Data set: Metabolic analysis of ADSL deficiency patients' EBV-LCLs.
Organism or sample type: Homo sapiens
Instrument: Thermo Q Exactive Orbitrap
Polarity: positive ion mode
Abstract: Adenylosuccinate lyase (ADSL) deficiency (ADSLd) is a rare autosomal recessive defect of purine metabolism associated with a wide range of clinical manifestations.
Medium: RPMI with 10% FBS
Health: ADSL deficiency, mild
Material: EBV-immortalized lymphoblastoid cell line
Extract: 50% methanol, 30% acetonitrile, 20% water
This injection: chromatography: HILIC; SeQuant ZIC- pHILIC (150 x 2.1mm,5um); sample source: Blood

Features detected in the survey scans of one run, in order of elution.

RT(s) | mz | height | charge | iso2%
153 | 272.258 | 7.9e4 | - | -
154 | 127.087 | 7.7e5 | - | -
154 | 102.091 | 6.5e5 | - | -
154 | 482.324 | 6.4e5 | - | -
154 | 524.371 | 6.1e5 | - | -
154 | 522.356 | 5.7e5 | - | -
154 | 214.253 | 5.4e5 | - | -
154 | 256.165 | 5.2e5 | - | -
154 | 280.166 | 5.0e5 | - | -
154 | 237.123 | 3.9e5 | - | -
154 | 438.298 | 3.8e5 | - | -
154 | 138.066 | 3.7e5 | - | -
154 | 424.363 | 3.6e5 | - | -
154 | 252.159 | 3.5e5 | - | -
154 | 198.149 | 3.5e5 | - | -
154 | 226.180 | 3.5e5 | - | -
154 | 257.149 | 3.4e5 | - | -
154 | 452.394 | 2.9e5 | 1 | -
154 | 149.071 | 2.8e5 | - | -
154 | 337.177 | 2.8e5 | - | -
154 | 173.081 | 2.5e5 | - | -
154 | 466.329 | 2.3e5 | - | -
154 | 98.071 | 2.3e5 | - | -
154 | 302.305 | 2.2e5 | - | -
154 | 183.102 | 2.1e5 | - | -
154 | 262.144 | 2.1e5 | - | -
154 | 296.150 | 2.1e5 | - | -
154 | 288.144 | 2.0e5 | - | -
154 | 302.148 | 1.9e5 | - | -
154 | 338.161 | 1.8e5 | - | -
154 | 268.154 | 1.8e5 | - | -
154 | 218.103 | 1.7e5 | - | -
154 | 242.284 | 1.7e5 | - | -
154 | 155.118 | 1.6e5 | - | -
154 | 112.076 | 1.6e5 | - | -
154 | 312.193 | 1.6e5 | - | -
154 | 256.155 | 1.6e5 | - | -
154 | 214.144 | 1.5e5 | - | -
154 | 540.447 | 1.5e5 | - | -
154 | 251.139 | 1.5e5 | - | -
154 | 242.139 | 1.5e5 | - | -
154 | 273.135 | 1.5e5 | - | -
154 | 610.183 | 1.5e5 | - | -
154 | 153.102 | 1.4e5 | - | -
154 | 169.086 | 1.4e5 | - | -
154 | 120.066 | 1.4e5 | - | -
154 | 286.201 | 1.3e5 | - | -
154 | 336.180 | 1.1e5 | - | -
155 | 146.060 | 8.5e5 | - | -
155 | 260.186 | 8.4e5 | - | -
155 | 164.092 | 8.2e5 | - | -
155 | 385.147 | 8.0e5 | - | -
155 | 142.123 | 7.8e5 | - | -
155 | 144.066 | 7.7e5 | - | -
155 | 209.102 | 7.3e5 | - | -
155 | 456.126 | 7.0e5 | - | -
155 | 235.118 | 6.9e5 | - | -
155 | 86.060 | 6.8e5 | - | -
155 | 228.123 | 6.7e5 | - | -
155 | 174.055 | 6.2e5 | - | -
155 | 206.140 | 5.9e5 | - | -
155 | 82.053 | 5.8e5 | - | -
155 | 167.082 | 5.7e5 | - | -
155 | 252.144 | 5.3e5 | - | -
155 | 184.133 | 5.2e5 | - | -
155 | 140.071 | 5.1e5 | - | -
155 | 173.092 | 4.8e5 | - | -
155 | 97.040 | 4.6e5 | - | -
155 | 198.113 | 4.6e5 | - | -
155 | 147.076 | 4.3e5 | - | -
155 | 314.180 | 4.3e5 | - | -
155 | 154.086 | 4.1e5 | - | -
155 | 203.139 | 4.0e5 | - | -
155 | 157.097 | 3.9e5 | - | -
155 | 158.081 | 3.9e5 | - | -
155 | 232.118 | 3.8e5 | - | -
155 | 96.044 | 3.7e5 | - | -
155 | 134.081 | 3.5e5 | - | -
155 | 217.155 | 3.3e5 | - | -
155 | 166.086 | 3.2e5 | - | -
155 | 102.068 | 3.0e5 | - | -
155 | 217.118 | 3.0e5 | - | -
155 | 187.108 | 3.0e5 | - | -
155 | 259.129 | 2.9e5 | - | -
155 | 185.092 | 2.8e5 | - | -
155 | 180.066 | 2.8e5 | - | -
155 | 145.097 | 2.6e5 | - | -
155 | 244.118 | 2.6e5 | - | -
155 | 126.091 | 2.6e5 | - | -
155 | 460.239 | 2.5e5 | - | -
155 | 148.087 | 2.5e5 | - | -
155 | 225.123 | 2.5e5 | - | -
155 | 169.097 | 2.5e5 | - | -
155 | 203.103 | 2.4e5 | - | -
155 | 216.159 | 2.4e5 | - | -
155 | 200.128 | 2.4e5 | - | -
155 | 159.113 | 2.4e5 | - | -
155 | 184.097 | 2.4e5 | - | -
155 | 110.071 | 2.4e5 | - | -
155 | 216.123 | 2.3e5 | - | -
155 | 107.060 | 2.1e5 | - | -
155 | 227.139 | 2.1e5 | - | -
155 | 80.049 | 2.0e5 | - | -
155 | 214.107 | 2.0e5 | - | -
155 | 199.108 | 1.9e5 | - | -
155 | 133.076 | 1.9e5 | - | -
155 | 258.134 | 1.9e5 | - | -
155 | 342.202 | 1.8e5 | - | -
155 | 211.144 | 1.8e5 | - | -
155 | 212.128 | 1.8e5 | - | -
155 | 226.107 | 1.8e5 | - | -
155 | 246.134 | 1.7e5 | - | -
155 | 226.144 | 1.6e5 | - | -
155 | 230.175 | 1.6e5 | - | -
155 | 151.087 | 1.5e5 | - | -
155 | 89.060 | 1.4e5 | - | -
155 | 243.134 | 1.2e5 | - | -
155 | 195.113 | 9.3e4 | - | -
157 | 326.378 | 6.6e5 | - | -
157 | 140.082 | 3.7e5 | - | -
157 | 138.055 | 3.1e5 | - | -
157 | 242.113 | 2.7e5 | - | -
157 | 162.112 | 1.9e5 | - | -
157 | 115.123 | 1.7e5 | - | -
158 | 156.102 | 6.6e5 | - | -
158 | 126.066 | 6.4e5 | - | -
158 | 174.113 | 5.8e5 | - | -
158 | 196.094 | 2.6e5 | - | -
158 | 128.107 | 2.5e5 | - | -
158 | 139.075 | 1.8e5 | - | -
158 | 103.087 | 1.0e5 | - | -
158 | 169.061 | 8.8e4 | - | -
158 | 111.081 | 8.2e4 | - | -
159 | 250.093 | 1.4e5 | - | -
159 | 206.118 | 1.1e5 | - | -
159 | 162.984 | 7.6e4 | - | -
159 | 529.357 | 7.3e4 | - | -
160 | 401.247 | 9.7e4 | - | -
162 | 176.092 | 3.2e5 | - | -
162 | 134.060 | 2.0e5 | - | -
162 | 315.158 | 1.3e5 | - | -
162 | 296.051 | 1.1e5 | - | -
162 | 97.991 | 1.0e5 | - | -
163 | 274.910 | 1.6e5 | - | -
163 | 212.084 | 1.4e5 | - | -
163 | 164.930 | 9.2e4 | - | -
163 | 212.033 | 8.8e4 | - | -
163 | 105.954 | 8.8e4 | - | -
163 | 333.334 | 8.4e4 | - | -
164 | 430.389 | 2.8e5 | 1 | -
164 | 428.373 | 1.9e5 | - | -
164 | 296.918 | 1.2e5 | - | -
164 | 252.109 | 1.0e5 | - | -
165 | 284.331 | 2.9e5 | - | -
165 | 432.068 | 7.7e4 | - | -
167 | 244.154 | 2.9e5 | - | -
167 | 134.027 | 1.3e5 | - | -
167 | 188.958 | 7.5e4 | - | -
168 | 332.331 | 3.0e5 | - | -
168 | 113.071 | 2.1e5 | - | -
168 | 137.046 | 1.3e5 | - | -
169 | 266.139 | 1.3e5 | - | -
169 | 250.988 | 1.3e5 | - | -
169 | 416.212 | 9.4e4 | - | -
169 | 285.334 | 8.5e4 | - | -
170 | 98.984 | 2.7e5 | - | -
170 | 358.050 | 1.1e5 | - | -
170 | 177.055 | 9.5e4 | - | -
172 | 164.092 | 6.8e5 | - | -
172 | 402.358 | 4.7e5 | - | -
172 | 180.066 | 2.8e5 | - | -
172 | 139.050 | 2.4e5 | - | -
172 | 236.073 | 1.6e5 | - | -
172 | 212.084 | 1.4e5 | - | -
172 | 370.368 | 1.2e5 | - | -
172 | 239.089 | 9.9e4 | - | -
172 | 133.076 | 8.0e4 | - | -
172 | 98.071 | 7.9e4 | - | -
173 | 304.300 | 8.4e5 | 1 | -
173 | 276.196 | 2.0e5 | - | -
173 | 90.055 | 1.6e5 | - | -
173 | 332.999 | 1.6e5 | - | -
173 | 140.070 | 1.1e5 | - | -
173 | 220.107 | 1.1e5 | - | -
173 | 223.169 | 9.5e4 | - | -
173 | 264.082 | 8.7e4 | - | -
173 | 398.241 | 7.4e4 | - | -
173 | 111.081 | 7.2e4 | - | -
174 | 245.113 | 1.5e5 | - | -
174 | 85.027 | 7.5e4 | - | -
176 | 233.152 | 1.6e5 | - | -
176 | 212.105 | 1.3e5 | - | -
176 | 186.124 | 1.3e5 | - | -
176 | 360.047 | 1.0e5 | - | -
176 | 320.243 | 8.9e4 | - | -
176 | 283.103 | 7.8e4 | - | -
176 | 372.384 | 7.3e4 | - | -
177 | 212.087 | 1.4e5 | - | -
177 | 180.159 | 1.2e5 | - | -
177 | 220.129 | 8.1e4 | - | -
178 | 403.361 | 1.3e5 | - | -
178 | 546.488 | 9.5e4 | - | -
178 | 212.128 | 9.0e4 | - | -
178 | 186.222 | 8.8e4 | - | -
178 | 187.999 | 8.1e4 | - | -
179 | 176.038 | 1.5e5 | - | -
179 | 212.103 | 1.1e5 | - | -
179 | 162.055 | 8.2e4 | - | -
179 | 247.129 | 7.6e4 | - | -
181 | 146.165 | 1.5e5 | - | -
181 | 208.097 | 9.6e4 | - | -
182 | 146.081 | 6.1e5 | - | -
182 | 86.096 | 4.7e5 | - | -
182 | 128.071 | 3.2e5 | - | -
182 | 222.122 | 1.5e5 | - | -
182 | 89.071 | 1.3e5 | - | -
182 | 164.067 | 9.8e4 | - | -
182 | 109.076 | 8.7e4 | - | -
182 | 200.201 | 8.3e4 | - | -
182 | 215.024 | 8.3e4 | - | -
182 | 74.060 | 8.2e4 | - | -
182 | 117.091 | 7.8e4 | - | -
182 | 570.457 | 7.4e4 | - | -
183 | 199.091 | 1.5e5 | - | -
183 | 342.337 | 1.1e5 | - | -
183 | 238.074 | 1.1e5 | - | -
183 | 229.141 | 9.3e4 | - | -
183 | 252.159 | 7.9e4 | - | -
184 | 309.204 | 8.3e4 | - | -
186 | 318.900 | 9.2e4 | - | -
186 | 355.368 | 8.7e4 | - | -
186 | 220.182 | 8.6e4 | - | -
187 | 208.119 | 7.6e4 | - | -
189 | 132.066 | 5.4e5 | - | -
189 | 142.086 | 3.0e5 | - | -
189 | 479.192 | 2.1e5 | - | -
189 | 251.077 | 1.6e5 | - | -
189 | 137.046 | 1.1e5 | - | -
189 | 181.122 | 8.9e4 | - | -
189 | 212.033 | 8.5e4 | - | -
189 | 162.113 | 8.4e4 | - | -
189 | 172.170 | 8.0e4 | - | -
189 | 273.059 | 7.9e4 | - | -
189 | 314.180 | 7.9e4 | - | -
189 | 164.930 | 7.6e4 | - | -
189 | 172.110 | 7.6e4 | - | -
191 | 111.117 | 5.6e5 | - | -
191 | 74.096 | 3.8e5 | - | -
191 | 100.112 | 3.8e5 | - | -
191 | 162.076 | 3.0e5 | - | -
191 | 98.984 | 2.9e5 | - | -
191 | 245.095 | 2.7e5 | - | -
191 | 158.154 | 2.1e5 | - | -
191 | 353.117 | 1.8e5 | - | -
191 | 269.101 | 1.6e5 | - | -
191 | 212.104 | 1.4e5 | - | -
191 | 196.097 | 1.4e5 | - | -
191 | 256.059 | 1.3e5 | - | -
191 | 187.058 | 1.2e5 | - | -
191 | 115.095 | 8.8e4 | - | -
191 | 87.044 | 7.4e4 | - | -
191 | 257.113 | 7.3e4 | - | -
191 | 89.079 | 7.3e4 | - | -
192 | 156.066 | 3.2e5 | - | -
192 | 111.067 | 3.0e5 | - | -
192 | 127.050 | 1.8e5 | - | -
192 | 212.085 | 1.6e5 | - | -
192 | 139.050 | 1.4e5 | - | -
192 | 120.066 | 1.3e5 | - | -
192 | 178.107 | 1.1e5 | - | -
192 | 140.071 | 8.6e4 | - | -
192 | 168.063 | 7.2e4 | - | -
193 | 180.045 | 1.4e5 | - | -
193 | 280.090 | 9.1e4 | - | -
193 | 124.076 | 9.0e4 | - | -
196 | 112.051 | 2.4e5 | - | -
196 | 258.108 | 2.0e5 | - | -
196 | 362.023 | 7.3e4 | - | -
197 | 197.129 | 8.5e4 | - | -
197 | 270.315 | 7.9e4 | - | -
197 | 215.023 | 7.7e4 | - | -
198 | 114.055 | 3.8e5 | - | -
198 | 434.312 | 2.0e5 | - | -
200 | 141.066 | 8.0e5 | 1 | -
200 | 174.076 | 2.2e5 | - | -
200 | 101.067 | 8.7e4 | - | -
200 | 228.084 | 7.4e4 | - | -
201 | 96.044 | 1.8e5 | - | -
201 | 258.170 | 1.6e5 | - | -
201 | 172.170 | 8.6e4 | - | -
202 | 224.186 | 8.2e4 | - | -
203 | 114.055 | 3.2e5 | - | -
203 | 114.060 | 1.4e5 | - | -
205 | 153.066 | 7.6e4 | - | -
206 | 159.065 | 7.9e4 | - | -
207 | 219.136 | 1.0e5 | - | -
208 | 115.063 | 5.3e5 | - | -
208 | 152.022 | 1.8e5 | - | -
208 | 148.060 | 9.4e4 | - | -
208 | 217.015 | 9.0e4 | - | -
208 | 85.028 | 8.5e4 | - | -
208 | 442.064 | 8.4e4 | - | -
208 | 440.067 | 8.1e4 | - | -
210 | 177.075 | 3.8e5 | - | -
210 | 146.118 | 2.8e5 | - | -
210 | 249.107 | 2.4e5 | - | -
210 | 372.186 | 1.0e5 | - | -
210 | 164.136 | 7.3e4 | - | -
211 | 325.154 | 3.1e5 | - | -
211 | 115.087 | 3.1e5 | - | -
211 | 98.984 | 2.8e5 | - | -
211 | 352.198 | 1.6e5 | - | -
211 | 611.184 | 7.9e4 | - | -
212 | 228.269 | 8.6e5 | - | -
212 | 114.055 | 3.1e5 | - | -
212 | 137.069 | 1.5e5 | - | -
212 | 235.129 | 1.4e5 | - | -
212 | 114.072 | 1.2e5 | - | -
212 | 279.131 | 1.2e5 | - | -
212 | 101.068 | 8.6e4 | - | -
213 | 158.118 | 5.0e5 | - | -
213 | 114.063 | 1.8e5 | - | -
213 | 139.050 | 1.6e5 | - | -
213 | 142.117 | 7.4e4 | - | -
215 | 229.155 | 3.5e5 | - | -
216 | 430.071 | 7.6e4 | - | -
217 | 229.272 | 1.4e5 | - | -
217 | 227.139 | 1.4e5 | - | -
217 | 117.066 | 1.2e5 | - | -
217 | 188.035 | 1.1e5 | - | -
217 | 149.100 | 8.7e4 | - | -
217 | 175.108 | 7.6e4 | - | -
218 | 159.113 | 9.9e4 | - | -
218 | 247.129 | 8.2e4 | - | -
218 | 107.049 | 7.3e4 | - | -
220 | 103.054 | 3.9e5 | - | -
220 | 98.984 | 3.0e5 | - | -
220 | 178.086 | 2.6e5 | - | -
220 | 186.076 | 1.9e5 | - | -
220 | 250.043 | 1.8e5 | - | -
220 | 242.284 | 1.2e5 | - | -
220 | 158.093 | 8.6e4 | - | -
220 | 105.954 | 8.2e4 | - | -
220 | 184.133 | 8.2e4 | - | -
220 | 190.957 | 7.7e4 | - | -
220 | 226.107 | 7.5e4 | - | -
220 | 138.091 | 7.4e4 | - | -
221 | 189.073 | 3.0e5 | - | -
221 | 203.103 | 2.1e5 | - | -
221 | 144.081 | 1.6e5 | - | -
221 | 159.077 | 1.3e5 | - | -
221 | 149.060 | 1.1e5 | - | -
221 | 221.092 | 9.9e4 | - | -
221 | 131.049 | 9.7e4 | - | -
221 | 172.110 | 9.4e4 | - | -
221 | 262.144 | 7.3e4 | - | -
222 | 207.113 | 4.2e5 | - | -
222 | 118.065 | 1.8e5 | - | -
222 | 139.050 | 1.7e5 | - | -
222 | 147.113 | 1.1e5 | - | -
222 | 190.086 | 1.1e5 | - | -
222 | 158.096 | 9.4e4 | - | -
222 | 273.134 | 8.1e4 | - | -
222 | 206.102 | 7.6e4 | - | -
223 | 210.050 | 1.7e5 | - | -
223 | 246.133 | 1.2e5 | - | -
223 | 204.133 | 8.1e4 | - | -
225 | 136.022 | 3.1e5 | - | -
225 | 166.094 | 1.4e5 | - | -
225 | 326.146 | 1.3e5 | - | -
225 | 342.202 | 1.3e5 | - | -
225 | 540.447 | 9.8e4 | - | -
226 | 330.008 | 4.1e5 | - | -
226 | 261.088 | 1.9e5 | - | -
226 | 174.992 | 1.1e5 | - | -
226 | 221.138 | 8.4e4 | - | -
227 | 328.011 | 4.5e5 | - | -
227 | 212.087 | 1.8e5 | - | -
228 | 141.114 | 8.6e5 | - | -
228 | 236.073 | 2.5e5 | - | -
228 | 279.978 | 1.3e5 | - | -
228 | 186.222 | 8.0e4 | - | -
230 | 137.046 | 7.6e5 | - | -
230 | 139.098 | 3.6e5 | - | -
230 | 212.085 | 2.1e5 | - | -
230 | 161.092 | 1.5e5 | - | -
230 | 212.065 | 9.0e4 | - | -
230 | 255.091 | 8.5e4 | - | -
230 | 228.084 | 8.4e4 | - | -
230 | 170.129 | 7.6e4 | - | -
230 | 179.107 | 7.2e4 | - | -
231 | 216.066 | 6.8e5 | - | -
231 | 193.095 | 3.4e5 | - | -
231 | 258.991 | 1.3e5 | - | -
231 | 302.147 | 1.1e5 | - | -
231 | 310.176 | 9.2e4 | - | -
231 | 320.096 | 7.9e4 | - | -
231 | 124.076 | 7.6e4 | - | -
232 | 335.158 | 2.3e5 | - | -
232 | 401.248 | 9.9e4 | - | -
